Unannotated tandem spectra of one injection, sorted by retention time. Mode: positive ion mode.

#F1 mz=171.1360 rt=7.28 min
171.1362:100 118.8385:5

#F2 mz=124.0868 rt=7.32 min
124.0864:100 124.0376:28 124.1107:6 124.4796:2

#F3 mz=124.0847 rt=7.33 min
124.0855:100 84.0457:2

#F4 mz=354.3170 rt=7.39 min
331.3007:100 354.3193:87 313.2920:25 332.3072:13 145.1022:7 131.0894:7 125.1360:6 350.3134:6 219.1823:6 136.0867:5 117.0711:4 147.0808:4 201.1643:4 351.2961:4 121.0667:4 197.1673:4 96.9898:4 100.0629:3 295.2772:3 349.3123:3 317.1096:3 167.1675:3

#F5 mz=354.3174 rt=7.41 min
331.3017:100 354.3167:73 332.3080:26 313.2896:23 117.0713:17 131.0891:10 349.3132:10 333.3125:9 113.0743:8 197.1616:6 149.0953:5 173.0915:5 89.9223:5 85.0496:4 266.0879:4 155.1728:4 189.1331:4 195.2073:4 165.0455:4 179.1084:4 79.0211:3 211.0421:3

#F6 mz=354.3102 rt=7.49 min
331.3004:100 332.3038:27 313.2995:13 131.0903:8 295.2811:8 350.3220:6 147.0866:6 165.1148:5 333.3005:5 349.3088:4 113.0789:4 338.2508:4 111.1178:3 350.2755:3 107.9633:3 314.2952:3 135.0791:3 190.0237:3 293.1310:3 235.0023:3 239.0923:3 265.1295:3

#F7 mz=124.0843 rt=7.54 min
124.0864:100 107.0615:5

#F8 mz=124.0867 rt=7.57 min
124.0879:100 124.0377:21

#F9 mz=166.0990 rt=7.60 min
166.0964:100 124.0848:11 124.0565:5 125.0685:4 156.8428:2 125.8651:1

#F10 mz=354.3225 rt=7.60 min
354.3176:100 331.3020:98 332.3051:26 313.2912:24 333.3002:9 349.3130:6 145.1092:6 350.3304:6 155.1814:5 97.1024:5 141.0085:5 95.0155:5 314.2914:5 77.0075:4 215.1844:4 297.1456:4 246.2352:4 254.1420:4 127.0923:4 275.2412:4 304.2774:4 131.0869:4

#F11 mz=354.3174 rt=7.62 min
331.3034:100 354.3181:75 313.2882:21 332.3084:17 111.1162:8 349.3176:7 147.0833:6 314.2960:6 333.3044:5 295.2754:5 120.0472:4 131.0919:4 276.2477:4 179.1095:4 99.0610:4 137.0803:4 77.0045:4 117.0635:3 86.0579:3 100.0660:3 211.0368:3 97.1017:3

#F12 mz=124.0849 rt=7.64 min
124.0862:100 108.0690:3

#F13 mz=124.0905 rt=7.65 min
124.0869:100 124.0372:10 124.0565:5 123.0531:3 123.0948:3

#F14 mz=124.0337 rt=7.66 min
124.0376:100 107.0589:13

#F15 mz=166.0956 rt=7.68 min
166.0982:100 124.0871:24 149.0720:4

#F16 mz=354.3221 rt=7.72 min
331.3013:100 332.3018:25 99.0650:14 313.2888:11 314.2975:10 114.0298:9 95.0197:7 96.0111:7 239.2314:7 333.3089:7 135.0819:6 247.2061:6 117.0727:6 171.1331:6 295.1448:6 253.1045:6 131.0900:5 187.1548:5 340.8401:5 349.3167:5 350.3196:5 147.0822:5

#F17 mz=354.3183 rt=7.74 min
354.3197:100 331.3006:84 332.3053:31 313.2896:21 97.0478:10 315.2938:9 349.3189:8 333.2982:7 132.0895:5 203.1089:4 149.0886:4 139.0741:4 295.2802:4 314.2979:4 97.1030:4 117.0733:4 123.0451:3 93.0378:3 226.9472:3 121.0641:3 99.0581:3 165.0952:3

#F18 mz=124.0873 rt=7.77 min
124.0860:100 124.0392:10 123.0778:2

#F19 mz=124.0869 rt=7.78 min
124.0875:100 107.0584:1

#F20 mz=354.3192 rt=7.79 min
354.3188:100 331.3033:99 313.2923:38 332.3061:33 131.0898:14 349.3150:10 333.3066:9 99.0603:6 95.0157:5 139.0775:5 225.2149:4 336.3090:4 107.0570:4 145.1045:3 206.0043:3 111.1193:3 279.2330:3 147.0884:3 77.0060:3 177.0169:3 168.0417:3 199.0455:3

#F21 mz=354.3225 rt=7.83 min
331.3022:100 313.2907:23 332.3029:16 349.3115:14 117.0730:9 95.0123:7 314.3002:6 131.0919:6 350.3133:6 99.0636:6 351.3108:4 113.0790:4 295.2840:3 97.0981:3 135.0532:3 293.2244:3 93.0398:3 261.2273:3 185.0667:3 314.3415:3 236.0224:2 127.1405:2

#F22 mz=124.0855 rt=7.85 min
124.0871:100 124.0365:24 123.0920:8

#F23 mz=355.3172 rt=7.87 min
331.3018:100 313.2914:35 332.3033:23 333.3042:10 99.0634:9 314.2855:7 77.0080:7 131.0904:6 147.0847:5 149.0959:4 264.0279:4 336.3058:4 163.1477:3 218.1522:3 150.0673:3 349.3143:3 353.2873:3 334.2984:3 113.0954:3 112.9133:3 139.0765:3 113.0786:3

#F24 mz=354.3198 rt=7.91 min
354.3180:100 331.3033:80 332.3098:21 313.2920:15 99.0606:11 314.2941:8 349.3230:7 350.3162:5 95.0184:5 117.0734:5 118.0729:4 333.3129:4 131.0914:4 121.0592:4 211.2394:4 97.0449:3 269.2263:3 101.0325:3 184.8871:3 161.1154:3 139.1493:3 329.2808:3

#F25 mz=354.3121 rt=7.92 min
331.3044:100 332.3010:17 313.2866:15 349.3214:8 135.0840:5 97.1074:5 148.0858:4 131.0873:4 314.2948:3 162.9085:3 311.2780:3 255.3178:3 261.2199:3 301.2564:3 214.1089:3 341.1427:3 191.1442:3 295.2693:3 152.0037:3 333.3067:3 251.2054:3 333.3203:3

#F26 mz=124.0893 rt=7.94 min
124.0868:100 108.9693:1 112.9406:1

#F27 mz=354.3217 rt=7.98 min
331.3029:100 354.3181:87 332.3013:21 313.2874:14 117.0729:7 314.2938:7 349.3086:7 147.0880:5 113.0781:5 97.0996:4 131.0835:4 95.0189:4 248.2106:3 103.0763:3 93.0384:3 211.0450:3 99.0644:3 175.1167:3 350.3119:3 295.2761:3 119.0716:3 331.2406:3

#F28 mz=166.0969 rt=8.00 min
166.0956:100 124.0901:33 149.0670:8 125.0684:7 123.0868:5 151.0067:4 148.0856:2

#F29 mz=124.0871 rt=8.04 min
124.0859:100 124.0378:18 123.0940:3 123.0769:3

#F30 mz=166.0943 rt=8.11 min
166.0970:100 124.0863:17 125.0789:4

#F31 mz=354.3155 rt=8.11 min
331.3034:100 354.3173:77 332.3030:29 313.2889:13 113.0763:7 99.0625:6 349.3158:6 131.0876:5 333.3110:4 147.0829:4 98.1057:4 189.1724:3 125.1230:3 187.1553:3 349.2809:3 249.1958:3 163.0732:3 297.2725:3 97.0512:3 143.0724:2 295.2816:2 214.0928:2

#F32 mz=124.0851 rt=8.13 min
124.0867:100 124.0366:18 123.0871:5

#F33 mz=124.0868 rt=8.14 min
124.0867:100 124.0363:11 123.0890:3

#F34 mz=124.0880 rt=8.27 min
124.0861:100 124.0377:11 123.0919:4

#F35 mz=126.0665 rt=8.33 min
126.0668:100 125.0749:57 126.0307:12 125.0317:9

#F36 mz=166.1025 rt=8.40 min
124.0859:100 151.0047:21 150.0662:20 125.0745:8 149.0647:5

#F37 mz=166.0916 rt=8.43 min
124.0895:100 125.0905:11

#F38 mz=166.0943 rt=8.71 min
166.0983:100 124.0856:38 125.0784:5 123.0901:5 120.0452:5 149.0947:4 151.0099:4 84.0407:3 134.1077:1

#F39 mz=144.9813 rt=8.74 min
144.9842:100 121.9687:87 85.0423:37 104.0461:36 131.9594:31 102.0737:17 129.0308:16 122.9637:15 99.0528:13 103.9571:11

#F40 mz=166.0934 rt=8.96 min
166.0971:100 124.0861:23 125.0854:4 107.0856:3 98.0680:3 139.0834:1

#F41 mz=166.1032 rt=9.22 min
124.0866:100 125.0715:15 148.0995:4

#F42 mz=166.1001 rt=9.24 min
166.0963:100 124.0864:17 83.0627:4 148.0837:3 125.0929:2 125.0663:2 151.0091:2 84.0432:2

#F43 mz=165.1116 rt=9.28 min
165.1106:100 124.0846:50 149.0730:10 125.0708:8 83.0590:7 125.0843:7

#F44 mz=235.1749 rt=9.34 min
86.0956:100 168.0356:53 192.1268:45 193.1176:45 191.0162:24 218.1409:12

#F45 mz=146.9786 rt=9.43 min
123.9639:100 146.9790:64 104.0455:16 107.0583:13 105.9594:7

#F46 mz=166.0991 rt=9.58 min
166.0965:100 124.0846:7 109.0004:3 97.0769:3 85.0360:2 126.0616:2 148.0907:2 123.0878:1

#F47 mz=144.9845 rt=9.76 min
144.9810:100 121.9648:96 104.0459:8 122.9706:6

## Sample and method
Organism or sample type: Homo sapiens
Instrument: maXis
Preparation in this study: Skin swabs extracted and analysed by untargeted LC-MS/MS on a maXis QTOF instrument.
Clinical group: psoriasis
Material: skin swab
Title: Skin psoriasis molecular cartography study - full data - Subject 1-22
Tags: Skin, Psoriasis
